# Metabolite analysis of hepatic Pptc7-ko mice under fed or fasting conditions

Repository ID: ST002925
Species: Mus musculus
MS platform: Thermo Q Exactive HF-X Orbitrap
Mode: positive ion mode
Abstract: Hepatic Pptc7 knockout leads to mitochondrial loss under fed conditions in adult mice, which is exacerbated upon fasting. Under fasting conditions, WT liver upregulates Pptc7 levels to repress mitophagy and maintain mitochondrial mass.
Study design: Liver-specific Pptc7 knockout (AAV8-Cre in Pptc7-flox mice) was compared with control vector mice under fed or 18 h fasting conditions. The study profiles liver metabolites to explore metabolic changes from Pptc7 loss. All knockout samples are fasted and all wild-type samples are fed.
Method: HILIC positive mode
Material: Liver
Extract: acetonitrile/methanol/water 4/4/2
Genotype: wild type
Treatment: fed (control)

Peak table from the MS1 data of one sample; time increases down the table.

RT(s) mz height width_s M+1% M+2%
649 147.0890 4.6e6 4 - -
649 146.0923 3.8e8 4 5 -
649 318.1904 1.7e7 5 17 2
651 104.0709 4.1e7 5 5 1
651 405.0087 3.2e7 5 10 3
651 714.1142 1.4e7 4 24 7
651 584.0879 1.1e7 4 19 5
651 133.0606 9.6e6 6 5 -
651 422.0351 5.6e6 5 12 3
651 589.0433 5.0e6 5 22 5
652 76.0398 9.7e6 5 2 -
653 84.0449 5.3e7 5 5 -
653 102.0552 2.0e7 5 4 -
654 148.0603 5.2e8 5 6 1
654 249.1076 5.0e6 5 12 -
654 175.0823 4.1e6 4 6 -
655 106.0501 1.7e7 5 4 -
655 134.0447 1.3e7 5 5 -
656 664.1156 8.0e7 4 25 6
656 686.0974 4.4e6 4 24 6
656 212.0947 4.0e6 6 11 5
656 302.1593 1.7e7 4 14 2
656 170.0921 1.5e7 9 7 -
656 123.0553 1.1e7 12 6 -
657 441.1544 8.9e6 4 20 4
658 160.1078 3.9e6 4 7 -
659 348.0698 2.1e8 4 10 2
659 426.0469 1.2e7 5 14 3
659 667.0820 6.0e6 5 22 7
659 370.0516 5.3e6 5 12 2
659 695.1324 8.5e6 3 29 6
660 175.0711 7.6e7 8 7 1
660 333.1399 2.8e7 5 13 2
661 136.0616 2.0e7 7 6 5
662 156.0767 1.7e8 4 7 -
662 110.0715 2.5e7 4 5 -
662 106.0865 4.5e6 25 - -
662 111.0555 5.7e6 10 6 -
662 88.0761 4.5e6 15 5 -
663 176.0664 4.6e7 3 6 1
663 306.1290 5.2e6 4 12 -
665 162.0759 7.8e7 5 7 1
665 144.0654 1.3e7 5 7 -
665 116.0708 5.3e6 5 6 -
666 176.1027 2.1e7 4 6 -
666 159.0762 1.0e7 4 6 -
666 334.1853 3.3e7 5 17 2
667 304.1751 2.4e8 5 16 2
667 90.0554 4.0e7 5 4 -
667 76.0762 3.7e7 8 4 -
669 205.0816 8.6e6 6 8 -
670 325.0425 1.2e7 4 11 2
671 118.0864 4.0e8 4 6 -
671 100.0760 5.6e7 4 5 -
671 87.0445 1.5e7 4 4 -
673 405.0087 2.0e7 4 11 3
673 598.0672 9.8e6 4 18 5
673 162.2462 3.9e6 3 9 -
674 189.1229 4.6e6 6 10 -
675 428.0360 3.6e7 5 11 2
676 162.1123 1.4e9 8 8 1
677 163.1093 5.9e6 8 - -
678 137.0456 7.8e6 4 7 -
678 349.0536 1.4e7 4 12 2
679 161.9772 3.9e6 2 8 -
679 173.0206 1.6e7 3 4 -
679 140.0105 4.7e6 4 - -
679 162.2461 4.4e6 4 - -
679 98.9845 4.1e6 3 - -
681 248.1124 3.5e7 4 11 1
681 147.0762 6.1e6 6 5 -
682 104.0709 3.8e7 4 5 1
682 86.0605 1.0e7 4 4 -
682 87.0445 8.2e6 4 4 -
682 216.0628 6.3e7 5 6 1
682 238.0446 6.4e6 4 7 -
682 170.0920 5.9e6 5 7 -
684 156.0766 6.4e7 16 7 -
684 132.1018 2.4e7 11 7 -
684 334.1852 7.4e6 5 15 2
686 290.1593 1.9e8 5 14 2
687 222.0791 6.1e6 5 8 5
688 181.0281 4.2e6 38 7 -
688 508.0025 7.0e6 6 12 4
689 88.0761 4.4e6 18 5 -
690 136.0616 9.5e6 18 5 22
690 110.0715 9.3e6 16 - -
690 447.0669 6.4e6 4 13 2
690 324.0585 4.2e6 4 9 -
695 276.1438 1.6e8 4 13 2
695 262.1281 2.8e7 4 12 1
695 350.1803 1.6e7 5 16 3
696 245.1129 1.8e7 3 10 1
696 324.0585 5.4e6 4 10 -
697 364.0646 3.1e7 4 10 2
697 152.0565 4.0e6 4 6 -
698 277.1391 9.7e6 5 11 -
698 144.1018 1.1e7 5 7 -
699 306.1542 2.7e7 6 14 2
701 258.1099 1.1e9 5 9 1
701 280.0915 5.2e7 4 8 2
701 336.0868 3.0e7 6 10 3
701 515.2123 1.9e7 3 20 4
701 537.1943 4.1e6 3 22 -
701 104.1073 2.5e7 7 6 -
706 261.1442 4.0e8 5 12 1
709 156.0766 2.7e7 6 7 -
709 489.1140 1.3e7 4 16 4
709 110.0715 4.0e6 7 7 -
710 669.0780 6.6e6 4 27 49
710 613.1584 6.9e7 5 26 11
711 296.0654 4.3e6 5 10 6
711 651.1140 7.4e6 5 25 17
716 174.8957 5.5e6 12 - -
717 212.8515 4.0e6 11 - -
718 296.0655 1.1e7 5 7 6
719 79.9902 2.0e7 15 3 11
720 430.8706 1.4e7 7 9 34
720 528.8477 1.2e7 6 10 44
721 136.9401 1.8e8 10 2 16
721 234.9169 1.1e8 8 4 23
721 332.8935 6.9e7 7 7 30
721 176.8751 1.6e7 10 1 21
721 626.8244 6.6e6 6 14 50
721 94.9300 9.7e6 12 - -
723 512.8737 8.4e6 5 11 40
723 610.8505 4.6e6 5 15 41
724 316.9197 4.2e7 6 7 21
724 414.8965 1.3e7 6 9 27
724 218.9429 4.5e7 7 - -
724 398.9226 9.3e6 6 8 20
724 220.9410 6.5e6 7 6 5
724 496.8997 6.5e6 5 11 28
726 160.9011 6.8e6 7 2 16
726 144.9272 4.3e6 3 - -
726 300.9458 3.5e7 6 6 14
726 480.9258 6.6e6 5 10 23
726 562.9287 3.9e6 4 12 20
727 120.9663 2.0e7 11 3 8
727 382.9487 1.1e7 6 8 12
727 701.4085 4.6e6 15 - -
728 464.9518 7.8e6 6 11 15
728 546.9549 4.6e6 6 15 16
728 202.9690 3.8e7 10 5 1
729 144.9273 6.8e6 11 2 7
730 284.9719 5.4e7 9 6 7
730 366.9749 1.7e7 9 10 7
730 448.9778 1.3e7 9 11 8
730 530.9809 7.7e6 8 14 -
730 612.9838 3.9e6 8 - -
733 268.9980 1.4e8 7 7 1
733 186.9952 1.1e8 7 5 1
733 351.0009 3.7e7 7 9 -
733 433.0040 3.1e7 7 11 2
733 515.0071 2.0e7 7 14 3
733 597.0099 1.1e7 6 15 4
733 292.9590 7.4e6 7 6 -
733 226.9875 7.0e6 8 4 -
733 679.0128 5.2e6 6 20 5
733 228.0215 4.3e6 7 7 -
733 104.9926 1.1e8 9 2 -
733 146.0187 4.7e7 9 4 -
733 105.0426 1.4e7 10 4 -
734 128.9535 1.1e7 9 1 -
735 146.1173 1.4e7 6 8 -
750 84.9117 7.3e6 12 - -
754 160.1331 5.5e8 10 9 -
775 142.0263 8.4e6 5 2 1
817 156.0766 8.9e6 109 7 -
857 184.0732 7.0e7 6 5 1
857 206.0550 1.7e7 6 5 1
874 399.1440 7.6e6 16 17 1
970 203.1501 4.7e6 13 9 -
1027 191.1388 4.4e6 9 9 -
1039 147.1127 2.5e7 9 6 -
1039 130.0863 7.8e6 9 7 -
1040 133.0971 1.8e7 11 0 -
1040 116.0708 1.2e7 11 5 -
1085 161.1283 9.6e6 11 8 1
1122 246.1810 3.7e7 11 12 1
1216 138.0580 7.4e6 398 - -
1229 104.9926 4.8e6 298 - -
1235 189.1595 6.0e6 22 10 -
1272 304.2993 1.5e7 10 23 2
1277 663.4527 2.2e7 14 46 11
1277 685.4345 8.0e6 15 48 12
1277 708.5104 4.1e6 16 47 13
1319 304.2992 1.1e7 18 24 -
1320 186.9950 4.1e6 31 5 -
1326 663.4526 3.4e7 67 46 11
1326 680.4790 4.5e6 62 43 12
1330 685.4343 8.1e6 67 46 11
1331 104.9926 6.5e6 51 - -
1331 146.0186 3.9e6 77 5 -
1334 105.0426 1.9e7 56 5 -
1334 79.9902 4.2e6 54 - -
1341 114.0663 9.9e6 53 - -
1345 136.0616 5.6e6 56 - -
1372 107.9670 4.8e6 58 - -
1373 104.9926 6.0e6 37 3 -
